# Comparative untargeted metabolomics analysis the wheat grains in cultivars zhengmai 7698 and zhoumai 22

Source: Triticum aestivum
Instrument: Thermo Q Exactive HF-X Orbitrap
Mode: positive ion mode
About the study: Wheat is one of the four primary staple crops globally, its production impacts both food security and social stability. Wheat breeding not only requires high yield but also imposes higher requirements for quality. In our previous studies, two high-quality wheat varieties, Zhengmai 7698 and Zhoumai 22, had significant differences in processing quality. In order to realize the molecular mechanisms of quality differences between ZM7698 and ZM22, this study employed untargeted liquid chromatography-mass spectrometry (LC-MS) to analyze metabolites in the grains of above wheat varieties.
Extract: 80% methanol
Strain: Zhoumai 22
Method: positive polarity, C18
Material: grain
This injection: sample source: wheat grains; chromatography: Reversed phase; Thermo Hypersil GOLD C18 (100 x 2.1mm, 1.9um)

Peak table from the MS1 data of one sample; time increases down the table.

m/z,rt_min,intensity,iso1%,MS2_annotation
164.0343,5.16,4.7e7,9,
321.1560,5.16,3.5e7,17,
528.1330,5.17,7.9e7,22,
298.0971,5.18,4.4e7,12,5'-methylthioadenosine; C11H15N5O3S [M+H]+
229.1550,5.18,4.0e7,12,
130.0653,5.21,3.6e7,-,C9H8N+
117.0576,5.22,1.1e8,9,
337.1871,5.23,9.7e7,19,
307.1766,5.23,9.4e7,14,
188.0707,5.24,5.0e9,13,
205.0973,5.24,2.4e9,13,
146.0600,5.24,6.2e8,10,
118.0654,5.24,5.4e8,9,
144.0808,5.24,5.4e8,11,
170.0602,5.24,2.0e8,13,
132.0809,5.24,1.8e8,11,
143.0731,5.24,1.2e8,12,
115.0545,5.24,9.6e7,11,
227.0793,5.24,9.5e7,15,
142.0652,5.24,7.5e7,9,
130.0653,5.24,7.2e7,10,
409.1871,5.24,4.2e7,22,C22H25N4O4+
159.0918,5.25,2.6e8,11,C10H11N2+
160.0758,5.25,5.5e7,12,
697.2816,5.25,3.1e7,33,
581.1504,5.25,3.0e7,27,
174.0916,5.25,3.0e7,15,
515.1741,5.25,5.1e7,24,
347.1315,5.27,9.7e7,14,C13H24NaO9+
369.1164,5.27,4.4e7,-,
513.1584,5.28,4.8e7,23,
335.1716,5.29,4.0e7,16,
130.1592,5.29,3.6e7,11,
305.1610,5.30,1.1e8,14,C15H21N4O3+
565.1555,5.32,3.3e8,30,C26H29O14+
587.1377,5.32,1.6e8,29,C26H28NaO14+
547.1452,5.32,3.2e7,27,
301.1193,5.33,3.0e7,11,
455.1163,5.37,1.5e8,20,
185.0812,5.37,7.4e7,10,
468.2498,5.37,3.8e7,28,C26H34N3O5+
433.1345,5.37,3.8e7,22,C18H25O12+
635.1952,5.37,3.6e7,31,
559.1793,5.38,3.5e7,28,
249.1124,5.40,7.4e7,15,
605.2208,5.40,6.5e7,32,
347.1316,5.41,1.4e8,14,C13H24NaO9+
589.1897,5.41,4.4e7,29,C27H34NaO13+
381.1523,5.42,3.5e7,17,
409.1836,5.43,1.8e8,22,
317.1210,5.45,1.6e8,13,
390.1162,5.46,5.5e7,18,C17H21NNaO8+
439.1580,5.46,4.5e7,21,
689.2060,5.47,3.6e7,39,C31H38NaO16+
495.1846,5.47,3.5e7,24,
463.1239,5.47,3.2e7,24,
138.0551,5.48,4.9e7,7,
395.0954,5.49,6.8e7,18,
411.2858,5.49,3.8e7,24,C22H39N2O5+
449.2628,5.49,3.1e7,25,C22H38N2NaO6+
375.1265,5.50,1.4e8,16,
467.1530,5.50,5.3e7,21,
413.3016,5.50,3.2e7,25,
409.1110,5.51,8.4e7,18,
617.1848,5.52,3.2e7,31,
153.0548,5.54,6.8e7,9,
177.0549,5.57,4.8e7,12,
473.1999,5.59,3.1e7,20,
207.0655,5.60,1.3e8,11,C11H11O4+
415.2673,5.60,8.3e7,23,
247.1308,5.61,4.6e7,14,
307.1155,5.62,3.1e7,14,
423.1629,5.64,4.3e7,20,
208.1311,5.65,3.9e7,10,
431.2514,5.66,5.8e7,24,
413.2516,5.66,3.7e7,22,
409.2701,5.66,3.6e7,25,
417.1547,5.66,3.0e7,24,C22H25O8+
331.1366,5.67,7.9e7,15,C13H24NaO8+
393.2750,5.68,3.3e7,24,
183.0630,5.69,7.5e7,8,
559.3095,5.69,4.2e7,29,
415.2567,5.69,3.1e7,25,
219.0995,5.70,4.7e7,13,
169.1200,5.70,3.4e7,9,
197.1176,5.70,3.0e7,11,
249.1464,5.73,3.3e7,14,
395.2908,5.80,3.0e7,23,C22H39N2O4+
211.0943,5.84,1.2e8,9,
885.2427,5.84,4.6e7,46,
419.2883,5.85,4.6e7,25,
397.3062,5.85,3.7e7,25,C22H41N2O4+
173.0857,5.86,7.0e7,7,
227.1255,5.86,3.9e7,11,
199.1307,5.86,3.1e7,10,
197.0787,5.87,6.9e7,9,
167.1043,5.88,6.1e7,9,
397.2562,5.89,8.1e7,22,
631.3301,5.92,8.5e7,33,
217.0473,5.92,8.0e7,13,
163.0390,5.92,4.8e7,11,
433.2679,5.92,4.1e7,24,
399.2718,5.93,1.4e8,23,C20H40NaO6+
185.1150,5.93,1.2e8,8,
377.2799,5.93,3.1e7,22,
417.2718,5.94,5.3e7,26,
629.3145,5.95,3.4e7,33,
545.3298,5.96,1.0e8,29,
775.3718,5.97,4.1e7,37,
543.3141,5.98,8.9e7,29,C26H48NaO10+
773.3567,5.98,4.1e7,41,
615.3351,6.04,8.6e7,33,
236.1623,6.04,3.3e7,12,
613.3195,6.06,4.9e7,35,
149.0122,6.07,6.1e7,-,
529.3349,6.10,8.8e7,29,
527.3191,6.11,7.6e7,29,C26H48NaO9+
349.1985,6.12,3.1e7,21,
268.1884,6.13,3.0e7,16,
395.2404,6.14,4.5e7,23,
203.1043,6.16,4.5e7,13,
188.2009,6.18,2.2e8,13,C11H26NO+
427.2667,6.20,4.6e7,23,
401.2876,6.20,3.5e7,22,
241.1411,6.21,3.2e7,12,
423.3192,6.21,3.0e7,23,
227.1254,6.22,1.3e8,11,
351.2141,6.22,7.3e7,21,
383.2765,6.26,2.4e8,22,
149.0121,6.29,7.9e7,-,
381.2607,6.30,2.8e8,22,
355.2454,6.30,5.5e7,21,
144.1383,6.31,4.8e7,8,
245.0784,6.32,7.9e7,14,
266.1727,6.32,4.1e7,14,
377.2797,6.33,4.3e7,24,
525.3032,6.33,3.2e7,28,
282.2039,6.34,4.4e7,16,
221.1149,6.34,4.4e7,13,
439.3141,6.34,3.4e7,24,
245.1148,6.35,4.9e7,15,
417.2726,6.35,4.0e7,20,
353.2296,6.36,1.4e8,20,
401.2772,6.36,4.8e7,20,
241.1774,6.36,4.1e7,14,
395.2903,6.36,3.7e7,20,C22H39N2O4+
398.2408,6.39,1.2e9,23,
376.2591,6.39,4.3e8,23,C21H34N3O3+
379.2952,6.39,2.2e8,24,C22H39N2O3+
135.0804,6.39,1.4e8,11,
361.2847,6.39,6.5e7,24,C22H37N2O2+
773.4929,6.39,6.3e7,46,
393.2859,6.39,3.9e7,22,
471.1324,6.40,5.4e7,28,
784.4135,6.40,3.8e7,49,
409.1614,6.41,3.5e9,26,
387.1797,6.41,5.9e8,26,
795.3343,6.41,1.9e8,48,
404.2065,6.41,8.7e7,24,C22H30NO6+
105.0702,6.41,3.4e7,14,
121.0649,6.41,2.9e7,10,
267.1226,6.41,2.9e7,14,C14H19O5+
425.1356,6.44,1.8e8,24,
367.2817,6.45,3.7e7,25,
379.2454,6.45,3.6e7,21,
365.2661,6.46,4.0e7,21,
158.1539,6.47,3.6e7,9,C9H20NO+
361.2347,6.47,3.0e7,19,
264.1933,6.49,6.6e7,15,
531.2576,6.50,3.4e7,36,
263.0562,6.51,5.1e7,-,
395.2902,6.52,3.5e7,23,
348.9899,6.52,3.1e7,9,
149.0121,6.53,9.1e7,-,
335.1827,6.55,4.1e7,18,
379.2951,6.56,2.5e8,26,C22H39N2O3+
401.2772,6.56,1.6e8,25,
361.2847,6.56,7.1e7,23,
397.3045,6.57,3.0e7,24,C22H41N2O4+
403.2931,6.61,7.8e7,24,
381.3111,6.61,6.9e7,25,
333.1671,6.61,6.2e7,19,
149.0121,6.62,9.2e7,-,
158.1540,6.62,3.2e7,10,
183.0806,6.63,3.0e7,17,
318.2999,6.64,3.0e8,20,
259.0940,6.64,1.6e8,14,
362.3262,6.64,7.7e7,22,
340.2821,6.64,5.1e7,21,
163.0389,6.64,4.3e7,11,
274.2738,6.65,9.9e8,18,
333.2034,6.65,1.3e8,22,
149.0121,6.65,9.8e7,-,
296.2559,6.65,8.2e7,17,
450.2901,6.67,5.0e7,31,C31H36N3+
335.2192,6.69,5.3e7,20,
331.1878,6.70,8.0e7,20,
149.0960,6.72,7.2e7,19,
230.2479,6.73,5.2e7,16,
437.1927,6.74,3.3e9,27,
415.2109,6.74,6.4e8,28,
453.1669,6.74,2.2e8,28,
851.3968,6.74,2.0e8,53,
119.0856,6.74,1.2e8,11,
149.0960,6.74,1.1e8,12,
432.2379,6.74,7.4e7,25,
499.1634,6.74,5.3e7,27,
409.1256,6.74,4.4e7,24,(9-acetyloxy-8;8-dimethyl-2-oxo-9;10-dihydropyrano[2;3-f]chromen-10-yl) (Z)-2-methylbut-2-enoate; C21H22O7 [M+Na]+
464.3056,6.74,3.2e7,39,
288.2894,6.75,3.5e8,18,
409.2558,6.78,8.5e7,24,
426.3727,6.78,4.5e7,33,
414.3729,6.79,3.0e7,28,C28H48NO+
381.3109,6.83,8.2e7,26,
403.2929,6.84,5.5e7,23,
304.2845,6.84,3.2e7,19,
244.2635,6.85,4.9e7,17,C15H34NO+
478.3208,6.86,2.9e9,37,
195.1017,6.86,4.5e7,12,
239.1616,6.89,1.5e8,16,
411.2711,6.91,4.7e8,24,
288.2894,6.91,2.6e8,18,
337.2345,6.92,2.6e8,21,
279.2318,6.92,3.6e7,18,
359.2168,6.92,3.5e7,21,
304.2844,6.96,9.4e7,21,
251.1253,6.96,6.0e7,14,
172.1695,6.97,1.6e8,11,
194.1517,6.97,6.0e7,11,
428.3887,7.00,3.5e7,32,
244.2636,7.00,3.4e7,18,
149.0121,7.01,1.2e8,-,
116.9861,7.01,6.7e7,-,
292.2248,7.07,3.6e7,16,
337.0748,7.08,8.8e7,23,
515.2626,7.13,3.3e8,32,
149.0121,7.17,1.2e8,-,
335.2192,7.19,1.2e8,19,
337.2347,7.21,2.9e8,21,
359.2171,7.21,3.9e7,20,
279.2320,7.21,3.0e7,21,
391.2455,7.22,6.1e7,23,
338.2664,7.26,3.9e7,20,
235.1694,7.27,5.3e7,17,
316.2247,7.29,6.1e7,19,C18H31NNaO2+
316.3209,7.31,9.0e7,21,
249.1850,7.32,3.0e7,19,
267.1565,7.36,1.5e8,14,
334.2351,7.36,6.2e7,20,
186.1853,7.36,4.7e7,12,
316.2847,7.36,4.2e7,20,
149.0121,7.45,1.2e8,-,
441.2245,7.50,1.8e8,26,
316.3210,7.50,4.4e7,20,
300.2898,7.50,3.9e7,19,
322.2717,7.50,3.2e7,20,
393.2609,7.51,1.5e8,23,
315.1930,7.51,3.3e7,19,
391.2453,7.53,7.1e7,23,
301.1408,7.55,6.0e8,18,
320.2557,7.55,3.0e8,20,
317.2086,7.55,1.3e8,20,
149.0233,7.55,5.0e7,8,
277.2162,7.55,4.7e7,22,
163.0390,7.55,4.4e7,10,
280.2635,7.55,3.6e7,21,
116.9861,7.56,7.6e7,-,
281.1724,7.56,3.2e7,13,
332.3159,7.56,3.1e7,21,C19H42NO3+
149.0121,7.62,1.2e8,-,
340.2821,7.63,1.0e8,20,
318.3000,7.64,1.5e8,21,
293.2087,7.64,5.5e7,16,
278.2479,7.68,4.4e7,19,C18H32NO+
318.2401,7.69,6.9e8,21,
296.2584,7.69,5.1e7,20,
336.2508,7.70,6.9e7,21,
411.0936,7.71,7.5e7,31,
325.2273,7.77,7.2e7,22,C21H29N2O+
200.2009,7.78,2.7e8,13,
320.2558,7.78,2.5e8,20,
222.1828,7.78,1.4e8,13,
317.2084,7.81,2.2e8,19,
369.2611,7.82,5.2e7,21,
295.2250,7.83,4.7e7,17,FA 18:3;O; C18H30O3 [M+H]+
335.2192,7.86,3.1e7,18,
393.2609,7.88,7.1e7,23,
319.2241,7.89,4.2e8,21,
279.2318,7.89,1.2e8,20,
341.2063,7.89,8.2e7,20,
395.2769,7.91,4.1e7,24,
324.2874,7.91,4.0e7,22,
302.3053,7.91,3.6e7,19,
311.1261,7.96,2.0e8,13,
425.2143,7.96,9.9e7,23,
309.2035,7.98,8.2e7,18,
293.2087,8.01,3.2e7,17,
297.2036,8.03,5.5e7,19,
699.3561,8.04,4.1e7,38,
149.0121,8.10,1.2e8,-,
248.1986,8.13,5.1e7,15,
149.0121,8.17,1.2e8,-,
295.2245,8.17,6.9e7,17,
597.4126,8.19,3.6e7,-,
699.3561,8.21,1.3e8,35,
395.2768,8.21,3.2e7,23,
320.2558,8.22,2.4e8,21,
149.0121,8.24,1.2e8,4,
298.2142,8.30,4.1e7,20,
346.2716,8.31,3.6e7,21,
321.2397,8.33,4.0e8,21,
343.2219,8.33,8.5e7,20,
319.2242,8.34,1.3e8,19,
281.2475,8.34,3.0e7,21,
537.3032,8.35,6.1e7,30,
377.3413,8.35,5.1e7,-,C25H45O2+
348.2872,8.35,4.5e7,20,
540.3060,8.45,3.6e7,29,
485.1123,8.47,5.2e7,40,
498.2590,8.48,3.2e7,26,
701.3712,8.52,4.2e8,37,
359.1719,8.52,3.1e7,36,
537.3030,8.53,2.0e8,29,
252.2321,8.53,6.4e7,17,
274.2138,8.54,2.3e8,17,
344.2557,8.66,8.9e7,21,
490.2901,8.66,3.4e7,24,LPC 14:0; C22H46NO7P [M+Na]+
540.3055,8.68,2.8e8,28,
518.3237,8.68,2.0e8,29,
780.5509,8.69,3.1e7,46,C42H80NO8P [M+Na]+
769.3586,8.69,3.0e7,41,
701.3707,8.70,1.7e9,38,
359.1717,8.70,8.2e7,42,
263.2368,8.70,4.8e7,20,C18H31O+
355.2839,8.70,3.2e7,24,
228.2320,8.72,7.0e8,15,C14H30NO+
250.2138,8.72,4.7e8,15,
262.2140,8.77,6.1e7,17,
240.2321,8.77,3.5e7,18,
500.2743,8.78,9.3e7,25,
478.2925,8.78,5.0e7,29,
337.2734,8.78,3.8e7,23,C21H37O3+
627.3345,8.79,5.2e7,32,C30H52NaO12+
375.2501,8.81,1.3e8,23,
483.2713,8.82,3.2e7,34,
321.2398,8.83,7.1e7,20,
539.3183,8.85,5.3e8,29,
447.2866,8.87,5.1e7,32,
278.2476,8.88,1.6e8,21,C18H32NO+
261.2212,8.88,3.8e7,21,C18H29O+
300.2294,8.90,6.9e8,20,
325.2345,8.95,4.5e8,19,
254.2475,8.96,1.1e9,18,C16H32NO+
338.1999,8.96,7.0e7,18,
237.2212,8.96,4.7e7,17,
276.2294,8.96,1.9e9,18,
529.4700,8.96,3.6e7,39,
375.2499,8.97,7.9e8,24,
353.2682,8.97,7.1e7,22,
457.2321,8.97,4.9e7,23,
610.3086,8.97,4.8e7,29,
279.6468,8.97,3.6e7,28,
516.3058,8.97,3.4e7,31,
542.3209,8.98,7.1e8,29,
520.3392,8.98,5.1e8,30,
500.2741,8.98,4.8e8,25,
478.2922,8.98,3.5e8,26,
522.2564,8.98,1.0e8,26,
483.2477,8.98,3.8e7,25,
184.0733,8.98,3.0e7,7,
629.4017,8.99,4.7e7,39,
116.9860,9.01,4.3e7,-,
337.2733,9.02,6.4e7,24,
544.2640,9.02,3.2e7,29,
539.3180,9.03,2.0e9,31,
263.2368,9.03,6.2e7,21,C18H31O+
278.1455,9.03,4.8e7,34,
355.2839,9.03,4.0e7,24,C21H39O4+
607.3060,9.03,3.0e7,33,
677.3710,9.04,2.1e8,35,
808.5728,9.05,4.0e7,-,
306.2789,9.08,5.3e7,20,C20H36NO+
339.1574,9.11,4.9e7,15,
531.2693,9.11,3.2e7,24,
794.6107,9.12,4.3e7,-,
116.9860,9.13,5.1e7,3,
504.3056,9.15,5.2e7,26,
874.5535,9.15,3.9e7,50,
482.3237,9.15,3.5e7,22,
346.2711,9.17,6.5e8,22,
806.5659,9.17,3.1e8,50,
351.2503,9.17,4.5e7,22,
324.2894,9.18,1.6e8,23,C20H38NO2+
264.2297,9.18,6.7e7,17,
242.2477,9.19,1.3e8,15,
542.3207,9.21,3.4e9,29,C26H50NNaO7P+
520.3390,9.21,2.7e9,29,
483.2478,9.21,2.2e8,26,
610.3087,9.21,1.8e8,31,
1061.6531,9.21,1.6e8,60,
